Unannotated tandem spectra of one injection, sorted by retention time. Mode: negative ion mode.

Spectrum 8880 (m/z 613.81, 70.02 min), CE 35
```text
185.36 / 16
244.31 / 10
264.90 / 28
330.10 / 13
410.42 / 18
480.18 / 24
493.63 / 13
502.03 / 11
512.95 / 13
524.82 / 10
543.44 / 26
544.88 / 53
557.12 / 26
565.92 / 35
567.05 / 33
568.30 / 100
569.45 / 64
570.27 / 12
575.28 / 18
577.31 / 46
595.22 / 33
596.55 / 26
```

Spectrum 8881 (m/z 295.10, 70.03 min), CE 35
```text
94.90 / 14
112.93 / 25
142.95 / 35
161.07 / 44
163.01 / 13
168.96 / 23
175.09 / 13
205.04 / 13
210.94 / 18
217.16 / 27
224.99 / 12
233.16 / 17
235.15 / 24
237.10 / 15
239.22 / 19
248.81 / 24
251.10 / 100
253.10 / 18
259.19 / 30
266.20 / 23
277.15 / 90
278.92 / 12
```

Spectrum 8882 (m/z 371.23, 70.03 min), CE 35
```text
168.78 / 2
185.06 / 3
201.23 / 7
203.31 / 3
243.21 / 3
275.06 / 3
305.20 / 2
312.92 / 3
325.01 / 17
327.11 / 18
327.98 / 5
333.19 / 3
335.18 / 9
336.14 / 6
337.46 / 3
339.54 / 4
340.82 / 2
343.43 / 4
353.24 / 100
354.16 / 4
355.42 / 7
362.49 / 3
```

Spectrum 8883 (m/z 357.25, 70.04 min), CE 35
```text
186.95 / 2
201.07 / 2
213.28 / 4
217.89 / 2
227.20 / 3
237.25 / 2
257.29 / 3
259.30 / 2
283.41 / 1
295.33 / 2
299.34 / 4
311.23 / 3
313.07 / 10
314.97 / 6
321.05 / 5
321.92 / 2
323.32 / 8
325.31 / 2
329.23 / 2
339.30 / 100
340.29 / 2
341.27 / 17
```

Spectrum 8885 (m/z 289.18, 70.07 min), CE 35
```text
271.25 / 100
273.29 / 3
```

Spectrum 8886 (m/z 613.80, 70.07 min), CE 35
```text
273.15 / 11
394.14 / 17
399.57 / 8
424.07 / 20
426.00 / 15
454.97 / 10
494.05 / 12
505.53 / 9
514.62 / 14
524.03 / 18
541.91 / 8
567.08 / 38
568.18 / 26
569.09 / 36
572.02 / 8
573.46 / 32
577.17 / 10
578.01 / 22
584.68 / 10
593.06 / 17
595.21 / 100
596.19 / 14
```

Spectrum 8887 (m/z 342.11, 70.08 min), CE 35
```text
112.89 / 5
113.95 / 8
142.89 / 14
144.10 / 6
148.70 / 5
171.95 / 5
179.03 / 25
179.98 / 24
184.15 / 7
185.06 / 12
279.19 / 7
282.55 / 6
295.65 / 8
296.39 / 6
297.37 / 27
298.27 / 6
314.59 / 7
323.40 / 100
324.32 / 45
325.36 / 21
326.07 / 16
333.28 / 6
```

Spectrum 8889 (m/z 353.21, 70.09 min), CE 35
```text
163.11 / 1
201.43 / 2
211.12 / 2
220.84 / 3
225.17 / 3
240.95 / 3
259.28 / 14
263.02 / 6
265.15 / 1
269.11 / 2
281.14 / 3
283.18 / 5
285.57 / 3
307.31 / 8
309.27 / 5
310.17 / 2
315.09 / 2
317.24 / 7
327.23 / 2
335.26 / 100
336.32 / 3
337.43 / 21
```

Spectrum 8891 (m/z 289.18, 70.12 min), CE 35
```text
245.08 / 1
271.20 / 100
273.11 / 3
```

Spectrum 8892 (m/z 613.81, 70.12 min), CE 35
```text
281.95 / 49
299.34 / 26
315.19 / 21
452.77 / 18
469.07 / 18
472.23 / 14
483.83 / 25
490.35 / 31
497.32 / 23
525.33 / 23
532.04 / 26
534.21 / 29
547.45 / 30
567.15 / 100
567.91 / 51
569.05 / 27
577.14 / 15
578.78 / 28
582.84 / 33
585.83 / 28
595.14 / 41
596.05 / 26
```

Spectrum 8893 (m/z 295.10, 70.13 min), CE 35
```text
88.62 / 14
96.89 / 22
112.81 / 65
127.04 / 26
130.83 / 23
139.16 / 21
142.97 / 43
145.07 / 15
161.02 / 51
163.18 / 23
169.02 / 28
175.05 / 37
210.00 / 16
222.92 / 19
235.22 / 22
236.98 / 23
250.42 / 31
251.29 / 97
258.13 / 25
266.84 / 18
277.17 / 100
279.23 / 52
```

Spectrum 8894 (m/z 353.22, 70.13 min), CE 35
```text
145.08 / 1
182.84 / 1
185.13 / 2
241.24 / 3
259.20 / 14
262.98 / 3
269.19 / 2
273.31 / 2
277.35 / 3
284.74 / 2
295.17 / 2
297.56 / 2
307.17 / 6
309.33 / 5
314.96 / 4
315.88 / 2
317.37 / 2
319.31 / 2
333.32 / 2
335.31 / 100
336.23 / 4
337.25 / 6
```

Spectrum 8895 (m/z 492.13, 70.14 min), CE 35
```text
329.24 / 3
350.24 / 2
388.06 / 2
396.47 / 3
413.30 / 2
420.35 / 2
425.94 / 6
436.29 / 5
438.10 / 3
445.70 / 21
446.54 / 7
448.95 / 2
454.22 / 49
455.56 / 21
456.37 / 100
461.69 / 3
464.67 / 2
471.43 / 2
473.83 / 16
474.78 / 9
476.90 / 3
482.83 / 7
```

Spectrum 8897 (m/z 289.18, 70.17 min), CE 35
```text
271.22 / 100
273.27 / 2
```

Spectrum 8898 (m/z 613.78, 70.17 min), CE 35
```text
181.05 / 10
358.06 / 14
369.29 / 29
397.11 / 15
412.32 / 25
466.15 / 23
470.11 / 14
474.29 / 30
483.52 / 35
489.11 / 20
493.50 / 18
511.11 / 13
523.02 / 28
525.42 / 13
550.11 / 10
554.48 / 26
564.86 / 21
567.16 / 100
577.30 / 40
590.95 / 15
595.46 / 85
596.89 / 19
```

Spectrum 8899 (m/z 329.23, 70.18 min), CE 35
```text
141.13 / 1
144.70 / 1
229.06 / 1
241.39 / 1
249.22 / 29
255.23 / 1
257.06 / 2
267.27 / 7
271.18 / 3
272.28 / 1
283.08 / 3
285.20 / 20
286.03 / 2
287.10 / 5
291.28 / 2
293.39 / 12
302.15 / 1
311.32 / 100
313.32 / 5
329.00 / 2
```

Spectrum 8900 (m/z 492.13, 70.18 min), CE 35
```text
202.20 / 1
217.85 / 1
227.98 / 2
292.15 / 2
329.76 / 2
350.32 / 1
369.38 / 2
395.56 / 1
402.23 / 2
432.25 / 2
445.27 / 5
446.16 / 4
448.27 / 4
451.38 / 1
454.20 / 42
455.31 / 23
456.24 / 100
456.94 / 1
473.70 / 7
474.41 / 2
475.49 / 3
```

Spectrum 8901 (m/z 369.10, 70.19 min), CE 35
```text
140.95 / 1
154.95 / 2
188.97 / 2
201.10 / 3
204.97 / 2
255.00 / 2
256.96 / 4
285.05 / 2
297.26 / 2
298.50 / 1
307.13 / 3
309.27 / 9
311.18 / 2
314.81 / 1
323.16 / 100
325.35 / 8
326.42 / 2
333.44 / 16
337.01 / 4
341.16 / 8
350.50 / 11
351.27 / 29
```

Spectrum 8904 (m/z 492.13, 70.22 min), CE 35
```text
271.09 / 1
285.24 / 3
305.03 / 1
312.43 / 3
343.97 / 2
345.27 / 2
396.03 / 3
408.29 / 1
424.15 / 2
431.39 / 2
433.17 / 2
441.11 / 1
445.45 / 8
447.16 / 3
447.95 / 2
448.94 / 1
454.28 / 37
456.15 / 100
474.06 / 6
482.53 / 2
```

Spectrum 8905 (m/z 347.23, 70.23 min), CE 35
```text
101.07 / 1
219.18 / 1
257.32 / 1
267.18 / 3
269.26 / 11
274.49 / 2
275.19 / 2
277.25 / 1
285.34 / 18
291.27 / 2
293.56 / 1
301.09 / 5
303.33 / 6
305.23 / 3
311.25 / 12
313.20 / 3
318.02 / 2
318.99 / 2
329.20 / 100
346.95 / 1
```

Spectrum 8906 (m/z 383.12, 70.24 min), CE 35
```text
154.99 / 2
176.80 / 5
245.34 / 2
254.98 / 2
281.05 / 2
285.28 / 2
311.47 / 2
314.96 / 3
323.14 / 44
325.28 / 3
327.39 / 2
335.40 / 2
337.24 / 10
339.30 / 12
341.19 / 100
345.12 / 4
347.46 / 7
348.35 / 3
354.68 / 2
357.08 / 2
364.85 / 10
365.48 / 9
```

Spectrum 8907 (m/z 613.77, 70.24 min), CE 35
```text
182.95 / 19
218.80 / 22
228.33 / 20
240.97 / 17
354.23 / 17
412.21 / 77
459.48 / 21
467.79 / 41
515.62 / 25
529.91 / 36
539.49 / 25
556.45 / 89
560.25 / 27
567.48 / 100
568.83 / 29
577.46 / 22
578.49 / 93
581.72 / 97
585.47 / 31
590.16 / 29
595.20 / 61
596.61 / 52
```

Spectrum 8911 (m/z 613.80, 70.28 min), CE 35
```text
229.07 / 31
231.91 / 27
246.91 / 39
282.36 / 85
347.24 / 53
417.08 / 40
424.17 / 45
441.93 / 69
455.43 / 50
469.61 / 35
471.67 / 28
512.10 / 100
540.50 / 56
545.22 / 26
568.43 / 32
569.31 / 68
571.19 / 28
577.31 / 28
583.91 / 32
590.04 / 26
591.75 / 61
595.19 / 44
```

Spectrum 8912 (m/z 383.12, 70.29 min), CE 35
```text
157.05 / 1
161.06 / 2
199.01 / 2
230.09 / 2
267.18 / 2
292.76 / 3
295.14 / 1
311.23 / 2
315.32 / 1
321.32 / 3
323.19 / 25
325.06 / 3
337.08 / 6
338.75 / 4
339.74 / 3
341.22 / 100
345.73 / 3
347.06 / 1
347.94 / 4
355.33 / 1
364.40 / 8
365.36 / 17
```

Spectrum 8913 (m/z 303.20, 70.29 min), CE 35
```text
267.99 / 2
285.19 / 100
285.81 / 2
287.20 / 3
```

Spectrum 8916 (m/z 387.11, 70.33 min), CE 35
```text
160.96 / 1
279.08 / 1
285.33 / 2
311.26 / 1
315.33 / 2
325.47 / 1
341.20 / 100
343.24 / 1
344.90 / 2
350.52 / 1
351.24 / 2
368.31 / 5
369.23 / 15
371.27 / 3
```

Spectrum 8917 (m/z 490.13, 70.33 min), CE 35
```text
354.07 / 2
382.50 / 2
388.46 / 1
399.46 / 1
403.07 / 2
443.30 / 2
444.03 / 2
445.19 / 3
446.18 / 1
452.24 / 7
454.25 / 100
455.21 / 3
460.10 / 2
472.50 / 2
```

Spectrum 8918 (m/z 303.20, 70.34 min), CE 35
```text
223.10 / 1
267.09 / 1
282.92 / 1
285.19 / 100
287.27 / 2
```

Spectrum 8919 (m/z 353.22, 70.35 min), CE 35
```text
173.07 / 2
184.00 / 2
201.16 / 2
215.20 / 1
241.38 / 2
255.26 / 2
259.35 / 7
262.83 / 1
264.93 / 3
269.22 / 2
281.25 / 3
295.18 / 3
307.11 / 5
309.34 / 5
315.32 / 1
316.09 / 10
317.34 / 18
325.15 / 2
335.33 / 100
336.38 / 2
337.34 / 14
353.05 / 3
```

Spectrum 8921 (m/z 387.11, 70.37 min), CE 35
```text
161.13 / 1
223.16 / 1
231.15 / 1
259.93 / 1
285.98 / 1
309.29 / 1
325.43 / 3
327.16 / 2
341.16 / 100
342.83 / 5
345.24 / 1
351.02 / 3
357.59 / 1
358.25 / 1
359.32 / 1
368.59 / 6
369.41 / 11
371.31 / 2
372.38 / 2
```

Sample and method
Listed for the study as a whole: food metagenome, blank sample
Mass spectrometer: LTQ-FT (Thermo Fisher Scientific)
Sample: food: Lactic acid bacteria beverages; organism: food metagenome
Data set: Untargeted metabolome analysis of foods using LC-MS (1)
